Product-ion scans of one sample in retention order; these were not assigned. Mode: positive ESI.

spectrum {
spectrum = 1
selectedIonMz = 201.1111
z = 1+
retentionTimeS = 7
│ m/e │ intensity │
│ 111.1167 │ 31 │
│ 129.0749 │ 94 │
│ 147.0837 │ 7 │
│ 153.1594 │ 2 │
│ 155.0226 │ 2 │
│ 169.0309 │ 15 │
│ 173.1905 │ 5 │
│ 183.0761 │ 100 │
}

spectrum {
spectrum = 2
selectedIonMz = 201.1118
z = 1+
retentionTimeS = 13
│ m/e │ intensity │
│ 101.1035 │ 3 │
│ 111.0822 │ 30 │
│ 129.0652 │ 99 │
│ 147.0779 │ 6 │
│ 153.1145 │ 2 │
│ 154.9819 │ 2 │
│ 157.0318 │ 2 │
│ 165.1117 │ 2 │
│ 168.9922 │ 13 │
│ 173.0677 │ 4 │
│ 183.1015 │ 100 │
}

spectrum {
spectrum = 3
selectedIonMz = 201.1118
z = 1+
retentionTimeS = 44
│ m/e │ intensity │
│ 101.1185 │ 4 │
│ 111.1058 │ 30 │
│ 129.1020 │ 100 │
│ 147.1139 │ 9 │
│ 155.1388 │ 3 │
│ 156.9961 │ 3 │
│ 165.1618 │ 2 │
│ 169.0296 │ 15 │
│ 173.0549 │ 4 │
│ 183.1009 │ 99 │
}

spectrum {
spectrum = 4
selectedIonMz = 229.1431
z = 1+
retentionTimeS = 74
│ m/e │ intensity │
│ 111.0792 │ 7 │
│ 129.1006 │ 36 │
│ 147.1210 │ 40 │
│ 193.1421 │ 12 │
│ 197.0439 │ 2 │
│ 211.1433 │ 100 │
}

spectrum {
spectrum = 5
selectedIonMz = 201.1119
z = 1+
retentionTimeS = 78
│ m/e │ intensity │
│ 101.1288 │ 4 │
│ 111.1088 │ 31 │
│ 129.1014 │ 96 │
│ 147.0674 │ 8 │
│ 153.1026 │ 2 │
│ 155.0734 │ 2 │
│ 157.0302 │ 2 │
│ 165.1161 │ 3 │
│ 169.0426 │ 12 │
│ 173.0640 │ 3 │
│ 183.1107 │ 100 │
}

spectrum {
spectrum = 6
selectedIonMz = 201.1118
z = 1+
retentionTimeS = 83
│ m/e │ intensity │
│ 101.0952 │ 5 │
│ 111.0818 │ 31 │
│ 129.0530 │ 100 │
│ 147.0562 │ 7 │
│ 153.1765 │ 2 │
│ 155.0350 │ 2 │
│ 157.0461 │ 2 │
│ 165.1345 │ 3 │
│ 169.0067 │ 11 │
│ 173.1110 │ 2 │
│ 183.1019 │ 99 │
}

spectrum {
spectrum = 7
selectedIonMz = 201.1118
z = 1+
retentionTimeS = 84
│ m/e │ intensity │
│ 101.1296 │ 4 │
│ 111.1017 │ 29 │
│ 129.0835 │ 98 │
│ 147.0849 │ 6 │
│ 153.0928 │ 3 │
│ 155.1028 │ 3 │
│ 157.0482 │ 2 │
│ 165.1918 │ 2 │
│ 169.0307 │ 13 │
│ 173.0531 │ 3 │
│ 183.1253 │ 100 │
}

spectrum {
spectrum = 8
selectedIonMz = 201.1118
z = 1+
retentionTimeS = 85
│ m/e │ intensity │
│ 101.1280 │ 4 │
│ 111.1067 │ 29 │
│ 129.0770 │ 100 │
│ 147.0977 │ 7 │
│ 155.0468 │ 2 │
│ 157.0193 │ 2 │
│ 165.0913 │ 3 │
│ 169.0258 │ 7 │
│ 173.0911 │ 2 │
│ 183.1270 │ 98 │
}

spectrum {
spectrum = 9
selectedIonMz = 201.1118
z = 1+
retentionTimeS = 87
│ m/e │ intensity │
│ 101.1343 │ 4 │
│ 111.1003 │ 29 │
│ 129.0927 │ 96 │
│ 147.1085 │ 6 │
│ 155.0316 │ 3 │
│ 157.0441 │ 2 │
│ 165.1546 │ 3 │
│ 169.0304 │ 11 │
│ 173.2061 │ 3 │
│ 183.1229 │ 100 │
}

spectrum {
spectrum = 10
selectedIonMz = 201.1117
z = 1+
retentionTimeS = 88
│ m/e │ intensity │
│ 101.1012 │ 4 │
│ 111.1181 │ 31 │
│ 129.0667 │ 100 │
│ 147.1076 │ 7 │
│ 153.1844 │ 2 │
│ 155.0031 │ 3 │
│ 157.0312 │ 3 │
│ 165.1644 │ 2 │
│ 169.0412 │ 12 │
│ 173.1693 │ 2 │
│ 183.1126 │ 100 │
}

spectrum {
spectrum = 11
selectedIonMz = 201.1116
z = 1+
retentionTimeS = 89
│ m/e │ intensity │
│ 101.1182 │ 4 │
│ 111.1176 │ 28 │
│ 129.0964 │ 98 │
│ 147.0612 │ 7 │
│ 155.0622 │ 5 │
│ 157.0760 │ 2 │
│ 165.1262 │ 3 │
│ 169.0136 │ 11 │
│ 183.1101 │ 100 │
}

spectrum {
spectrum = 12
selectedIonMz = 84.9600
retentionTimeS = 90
│ m/e │ intensity │
│ 55.1344 │ 4 │
│ 56.1204 │ 3 │
│ 57.0896 │ 100 │
│ 59.0509 │ 5 │
│ 67.1237 │ 55 │
│ 73.1895 │ 6 │
}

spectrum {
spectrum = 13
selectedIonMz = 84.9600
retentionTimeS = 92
│ m/e │ intensity │
│ 55.0643 │ 4 │
│ 57.1734 │ 100 │
│ 67.0734 │ 58 │
}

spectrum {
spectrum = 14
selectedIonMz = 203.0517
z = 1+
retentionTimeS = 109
│ m/e │ intensity │
│ 81.0615 │ 12 │
│ 83.0295 │ 21 │
│ 143.0167 │ 100 │
│ 146.0064 │ 2 │
│ 157.1669 │ 3 │
│ 175.0838 │ 5 │
│ 185.0726 │ 14 │
}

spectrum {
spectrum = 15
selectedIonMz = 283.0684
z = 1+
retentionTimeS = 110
│ m/e │ intensity │
│ 140.9687 │ 5 │
│ 152.9612 │ 35 │
│ 157.1872 │ 4 │
│ 164.9960 │ 3 │
│ 214.9275 │ 11 │
│ 217.1107 │ 13 │
│ 219.1429 │ 10 │
│ 223.0168 │ 6 │
│ 224.9425 │ 12 │
│ 239.0923 │ 100 │
│ 240.0709 │ 6 │
│ 245.0011 │ 5 │
│ 246.9316 │ 6 │
│ 251.2245 │ 2 │
}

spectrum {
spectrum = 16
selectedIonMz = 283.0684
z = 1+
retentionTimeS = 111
│ m/e │ intensity │
│ 140.9422 │ 4 │
│ 152.9852 │ 39 │
│ 157.1716 │ 6 │
│ 214.8137 │ 8 │
│ 217.1463 │ 14 │
│ 219.1548 │ 15 │
│ 222.9954 │ 7 │
│ 224.8511 │ 7 │
│ 239.1104 │ 100 │
│ 240.1620 │ 5 │
│ 244.9621 │ 6 │
│ 246.9667 │ 4 │
│ 251.1973 │ 2 │
│ 265.1602 │ 3 │
}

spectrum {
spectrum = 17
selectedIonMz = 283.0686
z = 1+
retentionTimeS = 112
│ m/e │ intensity │
│ 141.1484 │ 5 │
│ 152.9259 │ 36 │
│ 165.0952 │ 4 │
│ 193.1911 │ 4 │
│ 214.9822 │ 5 │
│ 217.0736 │ 16 │
│ 219.1353 │ 12 │
│ 222.9911 │ 9 │
│ 224.9459 │ 6 │
│ 239.0958 │ 100 │
│ 240.1718 │ 5 │
│ 244.9398 │ 5 │
│ 247.0632 │ 7 │
│ 265.2348 │ 4 │
}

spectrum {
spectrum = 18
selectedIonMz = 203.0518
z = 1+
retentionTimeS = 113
│ m/e │ intensity │
│ 83.0101 │ 3 │
│ 113.1295 │ 16 │
│ 143.0394 │ 100 │
│ 172.9870 │ 3 │
│ 175.2139 │ 7 │
│ 185.1758 │ 60 │
}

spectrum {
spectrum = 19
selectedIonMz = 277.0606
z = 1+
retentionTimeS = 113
│ m/e │ intensity │
│ 96.9972 │ 22 │
│ 131.0880 │ 39 │
│ 209.0088 │ 16 │
│ 211.1715 │ 16 │
│ 216.8230 │ 49 │
│ 219.1246 │ 39 │
│ 221.0943 │ 15 │
│ 231.0054 │ 17 │
│ 233.2126 │ 45 │
│ 235.1726 │ 20 │
│ 238.8503 │ 23 │
│ 241.0332 │ 46 │
│ 259.1381 │ 100 │
│ 260.2087 │ 13 │
}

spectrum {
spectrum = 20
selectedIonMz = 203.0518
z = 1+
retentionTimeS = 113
│ m/e │ intensity │
│ 84.0748 │ 2 │
│ 113.1235 │ 14 │
│ 130.0958 │ 5 │
│ 142.9869 │ 100 │
│ 174.9846 │ 3 │
│ 185.1038 │ 60 │
}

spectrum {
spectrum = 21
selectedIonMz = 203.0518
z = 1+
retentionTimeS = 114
│ m/e │ intensity │
│ 113.0583 │ 9 │
│ 129.9752 │ 9 │
│ 143.1288 │ 100 │
│ 158.9409 │ 4 │
│ 167.0296 │ 11 │
│ 173.0835 │ 16 │
│ 185.0599 │ 88 │
}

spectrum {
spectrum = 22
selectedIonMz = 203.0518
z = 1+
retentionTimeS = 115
│ m/e │ intensity │
│ 83.1149 │ 6 │
│ 100.0928 │ 3 │
│ 110.9282 │ 4 │
│ 113.0167 │ 31 │
│ 116.1421 │ 38 │
│ 116.9663 │ 3 │
│ 133.1526 │ 4 │
│ 143.0771 │ 89 │
│ 158.0892 │ 26 │
│ 173.0062 │ 6 │
│ 184.9845 │ 100 │
│ 188.1356 │ 8 │
}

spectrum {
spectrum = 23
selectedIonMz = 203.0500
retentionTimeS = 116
│ m/e │ intensity │
│ 83.0781 │ 2 │
│ 105.0436 │ 2 │
│ 113.0767 │ 27 │
│ 115.1239 │ 27 │
│ 133.1685 │ 11 │
│ 142.0712 │ 4 │
│ 143.0552 │ 100 │
│ 158.1964 │ 84 │
│ 158.8675 │ 3 │
│ 160.2058 │ 3 │
│ 161.0647 │ 4 │
│ 172.1516 │ 97 │
│ 185.1437 │ 56 │
}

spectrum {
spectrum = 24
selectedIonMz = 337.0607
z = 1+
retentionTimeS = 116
│ m/e │ intensity │
│ 132.0564 │ 8 │
│ 138.0948 │ 6 │
│ 146.0838 │ 4 │
│ 175.1063 │ 22 │
│ 203.1047 │ 100 │
│ 204.0456 │ 70 │
│ 217.0898 │ 64 │
│ 221.1059 │ 12 │
│ 233.1092 │ 19 │
│ 247.1057 │ 88 │
│ 275.1485 │ 6 │
│ 279.1116 │ 60 │
│ 291.1406 │ 13 │
│ 293.1566 │ 13 │
}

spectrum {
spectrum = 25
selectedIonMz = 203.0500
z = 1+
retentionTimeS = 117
│ m/e │ intensity │
│ 83.0709 │ 3 │
│ 113.0497 │ 9 │
│ 115.0759 │ 15 │
│ 116.0587 │ 66 │
│ 133.1248 │ 46 │
│ 143.1331 │ 34 │
│ 150.1617 │ 3 │
│ 158.1785 │ 100 │
│ 172.1115 │ 73 │
│ 175.1157 │ 3 │
│ 185.0900 │ 49 │
}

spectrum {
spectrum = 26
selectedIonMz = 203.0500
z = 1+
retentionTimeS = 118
│ m/e │ intensity │
│ 88.1246 │ 30 │
│ 113.0585 │ 10 │
│ 116.0901 │ 56 │
│ 133.1321 │ 28 │
│ 143.0532 │ 20 │
│ 158.1049 │ 60 │
│ 159.1654 │ 8 │
│ 172.1306 │ 100 │
│ 172.9592 │ 2 │
│ 185.0611 │ 32 │
│ 186.1054 │ 2 │
}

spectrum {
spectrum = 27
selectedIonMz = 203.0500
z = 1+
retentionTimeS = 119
│ m/e │ intensity │
│ 100.1316 │ 5 │
│ 113.0659 │ 3 │
│ 116.0989 │ 52 │
│ 133.1040 │ 34 │
│ 143.0438 │ 36 │
│ 158.2018 │ 77 │
│ 160.0886 │ 5 │
│ 172.1234 │ 100 │
│ 185.1444 │ 17 │
│ 186.1172 │ 2 │
}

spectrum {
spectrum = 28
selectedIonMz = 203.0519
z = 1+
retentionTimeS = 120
│ m/e │ intensity │
│ 70.1026 │ 9 │
│ 88.1158 │ 34 │
│ 100.0922 │ 32 │
│ 115.0556 │ 29 │
│ 116.1006 │ 57 │
│ 125.1408 │ 15 │
│ 126.0628 │ 9 │
│ 132.1060 │ 5 │
│ 133.1437 │ 27 │
│ 143.0367 │ 40 │
│ 158.1187 │ 56 │
│ 159.0822 │ 6 │
│ 172.0665 │ 100 │
│ 185.0179 │ 45 │
}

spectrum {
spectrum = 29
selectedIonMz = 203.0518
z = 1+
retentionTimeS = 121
│ m/e │ intensity │
│ 70.0947 │ 7 │
│ 83.0390 │ 4 │
│ 113.1118 │ 11 │
│ 114.1563 │ 7 │
│ 116.0750 │ 73 │
│ 125.1296 │ 23 │
│ 126.1288 │ 17 │
│ 130.1571 │ 4 │
│ 133.1156 │ 75 │
│ 143.0737 │ 100 │
│ 144.1053 │ 5 │
│ 185.1392 │ 81 │
│ 186.1083 │ 9 │
│ 188.0417 │ 5 │
}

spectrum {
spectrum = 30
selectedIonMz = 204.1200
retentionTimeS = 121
│ m/e │ intensity │
│ 60.0995 │ 14 │
│ 85.0143 │ 100 │
│ 144.1774 │ 7 │
│ 145.0333 │ 88 │
}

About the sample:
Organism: Homo sapiens
Mass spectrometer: LTQ Orbitrap Velos (Thermo Scientific)
Material: maternal plasma
Study: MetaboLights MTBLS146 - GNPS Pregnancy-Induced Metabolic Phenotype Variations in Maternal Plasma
